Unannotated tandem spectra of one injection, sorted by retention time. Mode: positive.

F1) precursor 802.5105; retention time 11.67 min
Vs (70-100%) | 395.290; 409.307
S (30-70%) | 280.226; 381.274; 393.274
M (10-30%) | 70.065; 238.216; 250.216; 252.231; 266.211; 266.247; 278.212; 294.242; 349.249; 396.292; 793.996; 794.500
W (0-10%) | 502.297

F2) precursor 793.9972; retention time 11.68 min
Vs (70-100%) | 381.275; 395.291
S (30-70%) | 238.217; 266.212; 280.227
M (10-30%) | 70.065; 252.233; 337.250; 351.264; 382.278; 396.295
W (0-10%) | 98.060; 201.134; 267.216; 281.230; 294.248; 393.272; 409.306

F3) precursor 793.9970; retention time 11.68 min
Vs (70-100%) | 381.274; 395.290
S (30-70%) | 238.217; 266.212; 280.227
M (10-30%) | 70.065; 252.233; 337.248; 351.263; 382.278; 396.295; 409.306
W (0-10%) | 152.071; 253.238; 267.214; 294.242; 393.276; 793.999

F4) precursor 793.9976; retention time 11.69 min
Vs (70-100%) | 381.275; 395.291
S (30-70%) | 266.211; 280.228
M (10-30%) | 70.066; 238.217; 252.233; 337.248; 351.266; 382.278; 396.297
W (0-10%) | 201.135; 267.217; 278.214; 294.243; 393.275; 409.309; 793.999

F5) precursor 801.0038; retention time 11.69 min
Vs (70-100%) | 393.276; 395.291; 409.306
S (30-70%) | 70.066; 252.234; 266.212; 278.211; 280.228; 294.243; 381.277
M (10-30%) | 238.217; 250.216; 266.248; 337.248; 351.266; 394.278; 794.000; 794.500

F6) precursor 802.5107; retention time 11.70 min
Vs (70-100%) | 393.276; 395.291; 409.307
S (30-70%) | 266.212; 280.228; 381.275; 793.998; 794.501
M (10-30%) | 70.066; 238.217; 252.233; 278.213; 294.243; 351.268; 394.280; 407.293; 795.006; 801.002

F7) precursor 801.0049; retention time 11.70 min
Vs (70-100%) | 393.275; 395.291; 409.306
S (30-70%) | 266.211; 278.212; 280.227; 381.274
M (10-30%) | 70.066; 238.218; 250.216; 252.233; 266.248; 294.243; 351.265; 394.278; 396.299; 793.997; 794.499

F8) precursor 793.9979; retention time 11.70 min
Vs (70-100%) | 381.276; 395.291
S (30-70%) | 238.217; 252.233; 266.212; 280.227
M (10-30%) | 70.066; 337.248; 351.265
W (0-10%) | 152.070; 253.237; 267.215; 382.278; 393.277; 396.294; 409.305; 502.298; 794.003

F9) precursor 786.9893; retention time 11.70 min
Vs (70-100%) | 381.277; 395.290
S (30-70%) | 238.217; 252.233; 266.212; 280.228
M (10-30%) | 70.066; 337.251; 382.274; 396.294
W (0-10%) | 152.072; 155.082; 253.237; 281.232; 351.266; 367.262; 368.258; 409.309

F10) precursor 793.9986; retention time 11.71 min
Vs (70-100%) | 381.275; 395.291
S (30-70%) | 266.212; 280.228
M (10-30%) | 70.066; 238.217; 252.233; 337.249; 351.265; 382.279; 396.295; 793.999
W (0-10%) | 152.070; 239.221; 281.233; 409.308; 785.499; 786.987

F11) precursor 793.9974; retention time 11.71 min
Vs (70-100%) | 381.275; 395.291
S (30-70%) | 266.212; 280.227
M (10-30%) | 238.217; 252.233; 337.249; 351.265; 382.279; 396.294; 793.998
W (0-10%) | 70.066; 152.070; 267.216; 281.231; 409.307; 502.302; 785.499

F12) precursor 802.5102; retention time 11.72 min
Vs (70-100%) | 381.275; 395.291
S (30-70%) | 252.233; 266.211; 280.228; 393.275; 409.307
M (10-30%) | 70.065; 238.217; 278.211; 294.244; 351.265; 382.277; 396.295; 407.292; 794.000; 794.501; 801.004

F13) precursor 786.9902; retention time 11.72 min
Vs (70-100%) | 381.276; 395.292
S (30-70%) | 266.211; 280.227
M (10-30%) | 70.066; 238.217; 252.233; 337.249; 396.294
W (0-10%) | 98.060; 201.134; 253.234; 267.219; 281.233; 294.244; 351.269; 382.280; 409.309

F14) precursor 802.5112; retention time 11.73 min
Vs (70-100%) | 266.211; 395.291
S (30-70%) | 238.217; 280.227; 381.275; 393.275; 409.306; 793.997; 794.500
M (10-30%) | 252.233; 278.212; 294.243; 337.249; 351.265; 396.294; 407.292; 795.000; 801.003

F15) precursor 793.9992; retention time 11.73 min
Vs (70-100%) | 381.276; 395.291
S (30-70%) | 266.212
M (10-30%) | 238.217; 252.233; 280.228; 337.249; 351.266; 382.280; 396.295; 794.001
W (0-10%) | 70.066; 267.216; 502.299; 784.995; 785.495; 786.995; 787.496

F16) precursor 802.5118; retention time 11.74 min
Vs (70-100%) | 266.212; 381.275; 395.291
S (30-70%) | 238.217; 252.232; 280.228; 393.275; 409.307; 793.999; 794.501
M (10-30%) | 70.066; 250.216; 278.212; 337.249; 351.264; 407.292; 795.002; 801.006

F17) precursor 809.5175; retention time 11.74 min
Vs (70-100%) | 393.276; 407.291
S (30-70%) | 70.065; 264.233; 278.213; 280.227; 292.227; 294.243; 395.291; 408.293; 409.307
M (10-30%) | 250.217; 252.234; 266.247; 349.250; 363.264; 394.279; 801.005

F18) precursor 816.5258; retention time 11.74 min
Vs (70-100%) | 266.212; 381.276
S (30-70%) | 280.228; 395.291; 407.292
M (10-30%) | 70.066; 238.217; 252.233; 264.235; 292.228; 294.243; 337.248; 363.264; 365.281; 382.281; 409.308; 794.489; 816.525

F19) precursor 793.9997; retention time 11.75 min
Vs (70-100%) | 381.275
S (30-70%) | 266.212; 395.291
M (10-30%) | 238.217; 252.233; 280.227; 337.249; 382.279; 396.295; 793.999
W (0-10%) | 70.066; 152.071; 267.216; 351.265; 502.299; 784.994; 785.496; 786.992

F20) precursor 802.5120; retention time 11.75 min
Vs (70-100%) | 266.212; 381.276; 395.291
S (30-70%) | 238.217; 252.232; 280.228; 393.276; 794.000; 794.501
M (10-30%) | 70.066; 337.250; 351.265; 396.295; 407.293; 409.308; 502.298; 795.003; 801.007

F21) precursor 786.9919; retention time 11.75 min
Vs (70-100%) | 381.275; 395.291
S (30-70%) | 266.211; 280.227
M (10-30%) | 238.217; 252.233; 337.248; 351.264; 382.279; 396.294
W (0-10%) | 70.066; 152.070; 201.134; 281.232; 409.306; 488.286; 502.297; 786.991

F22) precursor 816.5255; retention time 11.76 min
Vs (70-100%) | 266.211; 381.274
S (30-70%) | 238.217; 280.226; 395.292; 407.290
M (10-30%) | 70.065; 152.072; 252.233; 264.233; 267.215; 292.228; 337.250; 382.278; 409.305; 793.993; 794.496; 816.523

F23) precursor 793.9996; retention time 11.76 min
Vs (70-100%) | 381.276; 395.291
S (30-70%) | 238.217; 266.212; 280.228; 793.999
M (10-30%) | 252.233; 337.249; 351.265; 382.279; 396.294
W (0-10%) | 70.066; 152.071; 267.216; 281.231; 502.300; 784.995; 785.496

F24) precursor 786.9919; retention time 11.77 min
Vs (70-100%) | 395.290
S (30-70%) | 280.227; 381.275
M (10-30%) | 252.232; 266.211; 351.263; 396.294
W (0-10%) | 70.065; 152.071; 201.136; 238.217; 253.236; 281.232; 337.249; 382.279; 409.306; 488.287; 786.988

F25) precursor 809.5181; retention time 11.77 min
Vs (70-100%) | 407.291
S (30-70%) | 264.233; 280.227; 292.226; 395.291
M (10-30%) | 70.065; 252.232; 351.263; 363.265; 408.295; 409.304
W (0-10%) | 265.237; 266.249; 293.231; 294.243; 393.275; 801.004; 801.501

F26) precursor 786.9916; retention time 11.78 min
Vs (70-100%) | 395.291
S (30-70%) | 280.227
M (10-30%) | 252.233; 351.265; 381.276; 396.295
W (0-10%) | 70.066; 152.071; 238.216; 253.236; 266.212; 281.231; 337.248; 382.278; 409.308; 488.281; 777.980; 786.991

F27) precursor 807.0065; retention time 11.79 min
Vs (70-100%) | 407.291
S (30-70%) | 264.232; 292.228
M (10-30%) | 280.227; 363.265; 395.290; 408.295; 805.491; 807.007
W (0-10%) | 70.066; 252.232; 294.241; 351.264; 409.306; 502.299; 801.006; 801.508; 804.992

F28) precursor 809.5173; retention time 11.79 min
Vs (70-100%) | 407.291
S (30-70%) | 264.233; 292.228
M (10-30%) | 70.066; 252.233; 280.227; 363.265; 395.291; 408.294; 409.305
W (0-10%) | 265.236; 293.231; 294.243; 351.265; 502.300; 801.008; 801.511; 807.508

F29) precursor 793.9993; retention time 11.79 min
Vs (70-100%) | 395.291
S (30-70%) | 252.232; 280.227; 381.275
M (10-30%) | 266.212; 351.265; 396.295; 793.999
W (0-10%) | 70.066; 152.071; 238.217; 253.236; 281.231; 337.249; 382.279; 488.283; 784.993; 785.495

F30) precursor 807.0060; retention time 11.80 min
Vs (70-100%) | 407.291
S (30-70%) | 264.232; 292.227
M (10-30%) | 280.228; 395.291; 408.294; 801.009; 801.508; 804.991; 805.492; 807.006
W (0-10%) | 70.066; 252.232; 294.245; 363.265; 409.305; 502.300; 802.014

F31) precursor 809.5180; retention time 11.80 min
Vs (70-100%) | 407.291
S (30-70%) | 264.232; 292.228; 395.292
M (10-30%) | 252.232; 280.227; 408.295; 409.304
W (0-10%) | 70.066; 293.230; 294.244; 351.264; 363.265; 801.005; 801.509; 807.004; 807.510; 808.012

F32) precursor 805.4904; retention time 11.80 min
Vs (70-100%) | 395.291; 407.291
S (30-70%) | 264.233; 280.227; 292.228
M (10-30%) | 70.066; 252.233; 351.265; 363.264; 396.295; 408.294; 794.502; 795.005; 805.493
W (0-10%) | 266.213; 281.231; 409.306; 795.506

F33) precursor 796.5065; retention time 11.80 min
Vs (70-100%) | 395.291
S (30-70%) | 252.233; 280.227
M (10-30%) | 351.264; 381.275; 396.294; 794.499
W (0-10%) | 70.066; 152.071; 238.216; 253.236; 266.212; 281.231; 352.269; 409.306; 488.284; 793.997; 795.001

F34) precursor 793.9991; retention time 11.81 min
Vs (70-100%) | 395.291
S (30-70%) | 252.232; 280.227
M (10-30%) | 351.265; 381.275; 396.294; 793.998
W (0-10%) | 70.066; 152.071; 238.217; 253.236; 266.212; 281.231; 352.268; 409.307; 488.283; 784.992; 785.496

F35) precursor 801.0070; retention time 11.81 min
Vs (70-100%) | 395.291
S (30-70%) | 252.233; 280.227
M (10-30%) | 351.265; 396.294; 409.306; 793.998; 794.500; 801.006
W (0-10%) | 70.065; 152.071; 253.236; 266.248; 281.230; 294.243; 410.310; 502.299; 795.003

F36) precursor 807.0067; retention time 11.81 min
Vs (70-100%) | 407.291
S (30-70%) | 264.232; 280.227; 292.227; 395.290
M (10-30%) | 252.233; 351.266; 363.264; 408.295; 409.305; 801.004; 801.508; 802.006; 804.987; 805.490; 807.003
W (0-10%) | 70.066; 294.243

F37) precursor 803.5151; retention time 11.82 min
Vs (70-100%) | 395.291
S (30-70%) | 252.233; 280.228
M (10-30%) | 351.264; 396.294; 409.307; 793.999; 794.500
W (0-10%) | 70.066; 281.230; 292.227; 294.244; 407.292; 502.299; 795.004; 801.007; 801.508; 802.011

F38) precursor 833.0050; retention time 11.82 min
Vs (70-100%) | 280.227; 395.291
S (30-70%) | 252.233
M (10-30%) | 281.230; 351.264; 396.296
W (0-10%) | 70.066; 152.070; 294.246; 352.271; 367.295; 381.281; 409.306; 488.275; 794.000; 794.510; 794.959; 794.998

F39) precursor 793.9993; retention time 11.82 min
Vs (70-100%) | 395.291
S (30-70%) | 252.233; 280.228
M (10-30%) | 351.265; 396.294; 793.998
W (0-10%) | 70.066; 152.071; 201.135; 253.237; 281.231; 352.268; 381.276; 409.307; 488.283; 784.994; 785.495; 785.998

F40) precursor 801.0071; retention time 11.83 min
Vs (70-100%) | 395.291
S (30-70%) | 252.233; 280.227
M (10-30%) | 351.265; 396.295; 409.307; 794.000; 794.501; 801.007
W (0-10%) | 70.066; 253.236; 266.248; 281.231; 294.243; 352.269; 410.311; 502.298; 795.002

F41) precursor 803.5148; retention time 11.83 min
Vs (70-100%) | 395.291
S (30-70%) | 252.232; 280.227
M (10-30%) | 351.265; 396.294; 409.307; 794.500
W (0-10%) | 70.066; 253.236; 266.249; 281.231; 294.243; 407.290; 502.298; 793.998; 801.006; 801.506; 802.007

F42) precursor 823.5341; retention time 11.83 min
Vs (70-100%) | 280.227
S (30-70%) | 252.233; 395.292
M (10-30%) | 70.066; 294.243; 351.265
W (0-10%) | 86.061; 152.071; 253.232; 266.249; 281.231; 352.270; 365.277; 367.303; 381.276; 396.293; 409.308; 801.504

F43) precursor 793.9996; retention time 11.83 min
Vs (70-100%) | 395.292
S (30-70%) | 252.233; 280.228
M (10-30%) | 351.265; 396.295; 794.000
W (0-10%) | 70.066; 152.071; 201.135; 253.236; 281.231; 352.268; 397.299; 409.307; 488.284; 784.996; 785.497; 785.997

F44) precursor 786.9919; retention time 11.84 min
Vs (70-100%) | 395.291
S (30-70%) | 280.227
M (10-30%) | 252.233; 351.265; 396.294
W (0-10%) | 70.066; 98.060; 152.071; 201.135; 253.234; 254.152; 281.232; 352.271; 397.303; 409.306; 488.281; 502.309; 786.990

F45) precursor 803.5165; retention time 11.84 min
Vs (70-100%) | 395.291
S (30-70%) | 252.233; 280.228
M (10-30%) | 351.265; 396.294; 409.307
W (0-10%) | 70.065; 253.236; 266.248; 281.231; 294.244; 410.311; 502.300; 793.998; 794.501; 801.006; 801.508; 802.010

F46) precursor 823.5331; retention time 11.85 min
Vs (70-100%) | 280.227; 395.291
S (30-70%) | 252.233; 351.265
M (10-30%) | 70.065; 294.245; 396.295; 409.307
W (0-10%) | 98.060; 152.070; 253.234; 266.246; 281.232; 308.261; 352.268; 365.278; 423.322; 801.009

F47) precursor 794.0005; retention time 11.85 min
Vs (70-100%) | 395.292
S (30-70%) | 252.233; 280.228
M (10-30%) | 351.266; 396.295; 794.000
W (0-10%) | 70.066; 152.071; 201.136; 253.236; 281.231; 352.269; 397.297; 409.308; 488.285; 784.995; 785.496; 786.000

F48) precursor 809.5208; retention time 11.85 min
Vs (70-100%) | 280.227; 395.291
S (30-70%) | 252.233; 801.006; 801.509
M (10-30%) | 351.265; 396.295; 409.307; 802.011
W (0-10%) | 70.065; 253.236; 266.247; 281.229; 294.242; 407.293; 792.000; 792.504; 802.507

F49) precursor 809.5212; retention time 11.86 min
Vs (70-100%) | 280.228; 395.291
S (30-70%) | 252.233; 801.008; 801.509
M (10-30%) | 351.264; 396.294; 409.306; 802.011
W (0-10%) | 70.065; 253.235; 281.231; 294.243; 407.291; 502.300; 792.005; 792.505; 802.511

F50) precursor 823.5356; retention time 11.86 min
Vs (70-100%) | 280.228; 395.291
S (30-70%) | 252.232
M (10-30%) | 70.065; 281.232; 351.266; 396.296
W (0-10%) | 152.072; 253.239; 266.251; 294.243; 308.262; 352.269; 365.277; 397.299; 409.307; 423.329; 823.532

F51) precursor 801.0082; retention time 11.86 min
Vs (70-100%) | 395.291
S (30-70%) | 252.233; 280.228
M (10-30%) | 351.265; 396.294; 409.307; 801.006
W (0-10%) | 70.066; 152.071; 253.236; 266.248; 281.231; 294.243; 502.300; 792.002; 792.502; 793.998; 794.500

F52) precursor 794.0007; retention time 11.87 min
Vs (70-100%) | 395.291
S (30-70%) | 252.233; 280.228
M (10-30%) | 351.265; 396.295; 794.000
W (0-10%) | 70.066; 152.072; 201.135; 253.236; 281.231; 294.244; 352.269; 409.308; 488.285; 502.302; 784.996; 785.497

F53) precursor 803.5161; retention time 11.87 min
Vs (70-100%) | 395.291
S (30-70%) | 252.233; 280.228
M (10-30%) | 351.265; 396.295; 409.307; 801.508
W (0-10%) | 70.065; 152.071; 253.236; 281.231; 294.243; 352.268; 502.299; 794.000; 794.500; 801.008; 802.010

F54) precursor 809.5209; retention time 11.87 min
Vs (70-100%) | 280.228; 395.291
S (30-70%) | 252.232; 801.008; 801.510
M (10-30%) | 351.265; 396.295; 409.307; 802.011
W (0-10%) | 70.065; 152.071; 281.231; 294.244; 352.268; 502.299; 792.003; 792.504; 802.510

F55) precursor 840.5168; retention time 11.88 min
Vs (70-100%) | 280.227; 395.292
S (30-70%) | 252.233
M (10-30%) | 281.231; 351.265; 396.295; 801.008; 801.509
W (0-10%) | 70.066; 152.072; 253.237; 294.243; 352.267; 409.307; 502.303; 792.005; 792.503; 802.007

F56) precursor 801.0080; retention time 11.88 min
Vs (70-100%) | 395.292
S (30-70%) | 252.233; 280.228
M (10-30%) | 351.266; 396.295; 409.307; 801.008
W (0-10%) | 70.066; 152.071; 253.237; 266.248; 281.232; 294.243; 352.269; 502.299; 792.002; 792.504; 793.999

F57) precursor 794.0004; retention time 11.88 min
Vs (70-100%) | 395.291
S (30-70%) | 252.233; 280.228
M (10-30%) | 351.265; 396.295; 794.000
W (0-10%) | 70.065; 152.071; 253.235; 266.249; 281.232; 294.244; 352.270; 409.306; 488.285; 502.301; 784.995; 785.495

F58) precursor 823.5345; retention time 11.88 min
Vs (70-100%) | 280.228; 395.291
S (30-70%) | 252.232; 351.266
M (10-30%) | 70.066; 281.231; 396.294; 823.539
W (0-10%) | 152.072; 253.237; 294.244; 308.255; 352.268; 365.278; 409.307; 800.959; 801.007; 801.511

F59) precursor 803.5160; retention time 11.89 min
Vs (70-100%) | 395.291
S (30-70%) | 252.232; 280.228
M (10-30%) | 351.265; 396.294; 801.508
W (0-10%) | 70.066; 152.071; 201.135; 253.236; 281.231; 294.243; 352.268; 397.298; 409.307; 502.298; 801.008; 802.009

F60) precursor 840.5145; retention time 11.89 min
Vs (70-100%) | 280.228; 395.291
S (30-70%) | 252.233
M (10-30%) | 281.232; 351.265; 396.295; 801.005; 801.509
W (0-10%) | 70.066; 152.074; 253.236; 294.245; 352.269; 409.307; 792.496; 801.964; 802.012; 802.509

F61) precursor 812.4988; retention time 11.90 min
Vs (70-100%) | 280.227; 395.291
S (30-70%) | 252.233; 396.294
M (10-30%) | 281.231; 351.264; 801.509; 802.012; 812.498
W (0-10%) | 70.066; 152.071; 253.236; 294.243; 352.271; 409.306; 502.300; 792.503; 802.512

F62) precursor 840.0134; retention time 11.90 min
Vs (70-100%) | 280.227; 395.291
S (30-70%) | 252.232; 801.005
M (10-30%) | 281.231; 351.265; 396.294; 801.508; 802.008
W (0-10%) | 70.066; 253.237; 266.251; 294.245; 352.268; 409.306; 792.000; 792.504; 802.510

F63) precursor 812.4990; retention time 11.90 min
Vs (70-100%) | 280.227; 395.291
S (30-70%) | 252.232; 396.295; 801.508
M (10-30%) | 281.231; 351.264; 409.307; 802.011; 812.498
W (0-10%) | 70.066; 152.070; 253.236; 266.249; 294.244; 352.269; 792.507; 802.513

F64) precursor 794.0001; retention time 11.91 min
Vs (70-100%) | 395.291
S (30-70%) | 252.233; 280.228
M (10-30%) | 351.265; 396.294; 409.307; 794.000
W (0-10%) | 70.066; 152.070; 253.237; 266.249; 281.232; 294.244; 365.281; 410.311; 502.301; 784.997; 785.496

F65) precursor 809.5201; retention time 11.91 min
Vs (70-100%) | 395.291
S (30-70%) | 252.232; 280.228; 801.007; 801.508
M (10-30%) | 351.265; 396.294; 409.307; 802.012
W (0-10%) | 70.066; 253.235; 266.249; 281.231; 294.242; 502.299; 792.002; 792.502; 802.513

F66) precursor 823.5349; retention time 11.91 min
Vs (70-100%) | 280.227; 395.291
S (30-70%) | 252.232; 351.264
M (10-30%) | 70.066; 281.231; 396.294
W (0-10%) | 152.072; 253.237; 266.249; 294.245; 352.269; 367.296; 409.306; 502.301; 801.006; 801.508; 823.535

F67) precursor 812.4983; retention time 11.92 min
Vs (70-100%) | 395.290
S (30-70%) | 252.232; 280.227; 801.507
M (10-30%) | 281.230; 351.265; 396.294; 409.307; 802.008; 802.508; 812.498
W (0-10%) | 70.065; 152.071; 253.236; 294.242; 352.267; 792.503; 801.006

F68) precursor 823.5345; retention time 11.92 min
Vs (70-100%) | 280.227; 395.291
S (30-70%) | 252.233; 351.264
M (10-30%) | 70.065; 281.231; 396.296; 801.009; 823.535
W (0-10%) | 98.061; 152.071; 253.237; 266.249; 294.243; 352.264; 409.307; 801.508; 802.013

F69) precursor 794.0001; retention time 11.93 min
Vs (70-100%) | 395.291
S (30-70%) | 280.227; 409.306
M (10-30%) | 252.233; 294.243; 351.265; 396.295; 793.998
W (0-10%) | 70.066; 152.071; 201.136; 266.248; 281.231; 365.280; 410.310; 502.296; 784.993; 785.495

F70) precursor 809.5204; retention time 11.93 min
Vs (70-100%) | 280.227; 395.291
S (30-70%) | 252.233; 801.007; 801.508
M (10-30%) | 351.264; 396.294; 409.307; 802.010
W (0-10%) | 70.065; 253.236; 266.248; 281.231; 294.243; 502.298; 792.001; 792.506; 802.511

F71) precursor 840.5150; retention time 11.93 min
Vs (70-100%) | 280.228; 395.291
S (30-70%) | 252.233; 801.007
M (10-30%) | 351.265; 396.295; 409.307; 801.508
W (0-10%) | 70.066; 253.236; 266.249; 281.232; 294.243; 502.299; 792.007; 792.506; 802.009; 802.513

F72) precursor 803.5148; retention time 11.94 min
Vs (70-100%) | 395.291
S (30-70%) | 252.232; 280.227
M (10-30%) | 351.265; 396.294; 409.306; 801.006; 801.507; 802.008
W (0-10%) | 70.065; 152.071; 253.235; 266.248; 281.231; 294.243; 352.269; 410.311; 502.299

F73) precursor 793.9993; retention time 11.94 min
Vs (70-100%) | 395.290
S (30-70%) | 280.228; 409.307
M (10-30%) | 252.232; 266.248; 294.243; 351.264; 396.293; 794.000
W (0-10%) | 70.065; 152.071; 253.237; 281.231; 365.280; 410.310; 488.284; 784.992; 785.494

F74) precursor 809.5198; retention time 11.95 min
Vs (70-100%) | 280.227; 395.290
S (30-70%) | 252.232; 801.007; 801.508
M (10-30%) | 294.244; 351.265; 396.294; 409.306; 802.010
W (0-10%) | 70.065; 152.071; 266.248; 281.232; 502.301; 792.002; 792.504; 802.511

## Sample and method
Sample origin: Streptomyces sp. BRA-346
MS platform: ESI-qQTOF Impact II
Study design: Streptomyces sp. BRA-346 was grown in four culture media (A1, TSB, TSBY, ISP2) to compare secondary metabolite production. Ethyl acetate extracts were analysed by UPLC-MS/MS, with medium-only controls and DMSO blanks. A1 was grown in two independent batches (C3 and C5).
This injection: medium: ISP2; method: positive mode UPLC-MS/MS; extract: ethyl acetate crude extract
Project: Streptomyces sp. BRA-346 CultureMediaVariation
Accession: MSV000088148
